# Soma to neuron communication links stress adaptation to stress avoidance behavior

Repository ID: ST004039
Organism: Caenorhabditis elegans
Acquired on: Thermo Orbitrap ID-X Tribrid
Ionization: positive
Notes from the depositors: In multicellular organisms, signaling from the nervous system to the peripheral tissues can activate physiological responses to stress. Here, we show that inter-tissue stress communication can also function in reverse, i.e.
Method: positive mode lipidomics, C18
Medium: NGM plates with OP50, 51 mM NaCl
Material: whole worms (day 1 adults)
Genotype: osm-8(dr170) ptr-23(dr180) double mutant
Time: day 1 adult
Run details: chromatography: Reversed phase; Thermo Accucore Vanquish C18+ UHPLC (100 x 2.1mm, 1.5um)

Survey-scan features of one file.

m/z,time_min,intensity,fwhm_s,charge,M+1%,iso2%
383.388,6.63,9.4e5,9,1,36,-
826.604,6.63,5.3e5,12,-,-,-
837.528,6.63,4.3e5,12,2,105,-
584.362,6.63,1.5e5,14,3,78,-
930.523,6.65,1.8e5,17,-,-,-
854.589,6.68,4.5e5,12,1,57,23
461.367,6.68,4.1e5,41,-,-,-
824.578,6.68,4.0e5,23,-,-,-
875.538,6.68,3.3e5,11,2,100,-
776.543,6.68,3.0e5,20,1,42,-
794.533,6.68,2.4e5,11,-,-,-
760.548,6.68,1.7e5,21,-,-,-
676.491,6.70,4.7e5,8,1,37,-
810.564,6.70,3.7e5,18,-,-,-
446.311,6.70,1.9e5,21,-,-,-
852.574,6.73,4.5e5,12,1,48,-
364.233,6.73,4.5e5,58,-,-,-
840.574,6.73,3.6e5,11,1,58,-
506.332,6.73,1.8e5,20,-,-,-
257.138,6.73,1.8e5,210,-,-,-
837.583,6.73,1.6e5,9,-,-,-
566.441,6.73,1.5e5,6,-,-,-
362.254,6.73,1.5e5,21,-,-,-
786.564,6.75,1.3e6,9,1,52,14
820.548,6.75,7.7e5,9,1,54,-
406.243,6.75,4.6e5,61,-,-,-
388.269,6.75,2.4e5,35,-,-,-
437.345,6.75,1.9e5,20,-,-,-
478.389,6.75,1.8e5,37,-,-,-
822.564,6.78,1.2e6,12,1,43,-
829.583,6.78,4.8e5,8,-,-,-
350.217,6.78,4.2e5,24,-,-,-
390.248,6.78,3.6e5,40,1,26,-
408.259,6.78,3.4e5,24,-,-,-
462.306,6.78,2.2e5,37,1,29,-
434.275,6.78,2.1e5,37,-,-,-
390.212,6.78,1.8e5,40,-,-,-
438.270,6.78,1.7e5,24,-,-,-
1012.661,6.78,1.7e5,9,-,-,-
811.567,6.78,1.6e5,72,-,-,-
726.506,6.81,1.6e6,11,1,49,10
956.279,6.81,3.6e5,9,-,-,-
488.394,6.81,3.3e5,18,1,31,-
332.207,6.81,2.8e5,37,-,-,-
352.233,6.81,2.7e5,21,-,-,-
432.295,6.81,2.2e5,37,-,-,-
422.275,6.81,1.9e5,17,-,-,-
378.248,6.81,1.8e5,23,-,-,-
465.318,6.81,1.7e5,15,-,-,-
444.295,6.81,1.5e5,24,-,-,-
385.183,6.81,1.5e5,20,-,-,-
413.266,6.83,3.1e5,21,-,-,-
392.264,6.83,2.7e5,24,-,-,-
348.238,6.83,2.5e5,20,-,-,-
402.248,6.83,2.4e5,37,-,-,-
955.610,6.83,2.1e5,9,1,95,-
717.461,6.83,1.8e5,15,-,-,-
466.301,6.83,1.6e5,21,-,-,-
376.269,6.83,1.6e5,33,-,-,-
762.528,6.83,1.5e5,14,-,-,-
714.506,6.86,1.1e6,23,1,49,11
830.589,6.86,1.0e6,12,1,48,-
812.522,6.86,9.0e5,9,1,53,-
808.548,6.86,3.5e5,14,1,39,-
318.227,6.86,1.5e5,23,-,-,-
844.604,6.86,1.5e5,12,-,-,-
384.383,6.88,6.8e5,15,1,27,-
836.519,6.88,4.9e5,9,1,58,-
774.505,6.88,4.8e5,9,1,48,-
872.590,6.88,2.1e5,8,-,-,-
796.512,6.88,1.6e5,12,1,69,-
436.342,6.91,6.5e5,23,-,-,-
406.280,6.91,1.8e5,21,-,-,-
386.254,6.91,1.7e5,58,-,-,-
744.517,6.91,1.5e5,9,-,-,-
842.590,6.93,5.3e5,8,1,45,-
446.363,6.93,1.7e5,6,-,-,-
776.232,6.93,1.5e5,11,1,53,-
762.564,6.96,2.0e5,15,-,-,-
340.357,6.98,1.7e5,8,-,-,-
825.022,7.01,2.8e5,11,-,-,-
826.560,7.03,3.5e5,9,1,55,-
803.491,7.03,3.2e5,9,-,-,-
702.506,7.06,1.5e6,9,1,36,7
1241.940,7.06,8.2e5,6,1,86,34
802.576,7.06,7.9e5,9,-,-,-
802.587,7.06,7.8e5,9,1,50,-
798.528,7.06,3.5e5,9,1,47,28
814.030,7.06,3.1e5,6,-,-,-
840.493,7.06,2.8e5,9,1,46,-
802.474,7.06,2.5e5,11,-,-,-
1214.795,7.06,2.4e5,6,-,-,-
574.170,7.06,2.2e5,8,-,-,-
889.642,7.06,1.9e5,9,1,64,-
919.652,7.06,1.6e5,8,1,48,-
664.491,7.06,1.5e5,6,-,-,-
786.503,7.08,5.9e5,12,1,40,-
955.944,7.11,3.6e5,11,-,-,-
812.580,7.11,2.9e5,15,1,60,-
956.279,7.11,2.5e5,9,-,-,-
1433.414,7.11,2.4e5,6,-,-,-
717.211,7.11,2.4e5,24,-,-,-
717.461,7.11,2.3e5,6,-,-,-
780.517,7.13,3.9e5,9,1,42,-
758.532,7.13,2.5e5,27,1,59,-
374.253,7.13,2.4e5,35,-,-,-
466.425,7.16,3.3e5,6,-,-,-
334.222,7.16,3.3e5,15,-,-,-
675.174,7.16,2.5e5,11,-,-,-
774.564,7.16,2.3e5,12,-,-,-
1348.338,7.16,2.1e5,9,2,102,-
826.595,7.16,2.1e5,14,1,46,-
674.924,7.16,2.1e5,11,2,48,-
899.228,7.16,2.0e5,9,3,182,-
778.558,7.16,1.8e5,8,-,-,-
674.673,7.16,1.8e5,8,1,54,-
812.520,7.19,7.8e5,11,1,48,13
852.574,7.19,2.9e5,15,-,-,-
848.591,7.21,3.6e5,8,1,50,20
750.507,7.21,3.1e5,11,1,49,-
837.584,7.21,2.2e5,14,-,-,-
816.554,7.24,5.4e5,9,1,74,25
427.378,7.24,2.4e5,8,-,-,-
851.035,7.24,2.1e5,11,-,-,-
676.550,7.24,2.0e5,8,-,-,-
800.580,7.26,1.2e6,9,1,50,-
712.491,7.26,1.7e5,6,-,-,-
832.605,7.29,2.5e5,21,-,-,-
1254.321,7.29,2.4e5,9,-,-,-
828.501,7.31,8.7e5,11,1,49,-
866.510,7.31,2.7e5,12,1,57,-
839.542,7.31,2.6e5,8,2,127,-
829.516,7.31,2.4e5,11,-,-,-
825.583,7.31,2.1e5,21,-,-,-
915.659,7.31,2.0e5,9,1,92,-
945.669,7.31,1.9e5,12,1,64,-
828.472,7.31,1.8e5,9,-,-,-
484.436,7.34,8.1e5,8,1,28,-
788.522,7.34,7.0e5,8,1,45,-
584.452,7.34,5.2e5,8,1,44,-
414.430,7.34,5.1e5,8,-,-,-
361.383,7.34,3.6e5,8,-,-,-
830.587,7.34,2.7e5,8,-,-,-
932.539,7.34,2.1e5,12,-,-,-
440.446,7.34,1.6e5,6,-,-,-
371.305,7.36,1.3e6,11,1,25,-
419.386,7.36,6.9e5,8,-,-,-
874.543,7.36,4.9e5,6,1,44,-
442.462,7.36,4.4e5,8,1,40,-
818.591,7.36,1.7e5,14,-,-,-
399.383,7.41,7.1e5,8,1,27,-
883.532,7.41,4.1e5,6,1,57,-
413.266,7.41,3.1e5,15,1,29,-
623.503,7.41,2.1e5,6,-,-,-
494.296,7.41,1.6e5,27,-,-,-
763.507,7.41,1.6e5,17,-,-,-
774.504,7.44,1.5e6,9,1,44,-
702.506,7.44,1.5e6,8,1,46,9
810.576,7.44,6.7e5,8,1,52,-
420.259,7.44,4.8e5,18,-,-,-
888.517,7.44,3.1e5,8,1,64,-
916.548,7.44,3.1e5,8,1,58,-
905.515,7.44,2.8e5,8,1,49,-
928.590,7.44,1.9e5,6,-,-,-
363.221,7.44,1.7e5,56,-,-,-
690.507,7.46,5.4e5,12,1,44,-
856.605,7.46,2.7e5,9,1,44,-
760.548,7.46,2.5e5,8,-,-,-
397.321,7.46,2.1e5,8,-,-,-
366.373,7.49,3.5e5,11,1,35,-
800.520,7.54,1.7e6,14,1,52,8
836.592,7.54,8.3e5,14,1,59,-
722.475,7.54,5.6e5,8,1,44,-
788.579,7.57,3.4e5,12,1,63,-
810.562,7.57,2.4e5,8,1,56,-
814.537,7.59,4.2e5,9,1,52,-
840.574,7.59,3.8e5,11,1,55,23
874.606,7.59,2.1e5,11,1,69,-
777.526,7.59,1.8e5,6,-,-,-
838.535,7.62,3.8e5,14,1,79,-
828.594,7.64,8.0e5,9,-,-,-
852.574,7.64,7.8e5,9,1,49,18
778.500,7.64,2.0e5,14,-,-,-
1253.819,7.67,3.5e5,6,-,-,-
840.046,7.67,2.4e5,8,2,72,-
678.507,7.67,2.4e5,8,1,63,-
838.595,7.67,2.2e5,23,1,39,-
915.659,7.67,2.0e5,11,1,79,-
851.035,7.67,1.9e5,8,-,-,-
1228.812,7.67,1.7e5,6,2,104,-
866.510,7.69,2.6e5,12,1,49,-
829.516,7.69,1.9e5,9,-,-,-
758.533,7.72,2.7e5,11,1,45,-
776.543,7.72,1.9e5,8,-,-,-
760.548,7.74,2.4e5,9,1,62,-
1456.987,7.77,2.1e5,8,1,106,-
1017.127,7.77,1.8e5,11,2,138,-
740.545,7.77,1.5e5,6,-,-,-
670.467,7.79,1.3e6,8,1,44,9
698.499,7.79,1.2e6,8,1,52,13
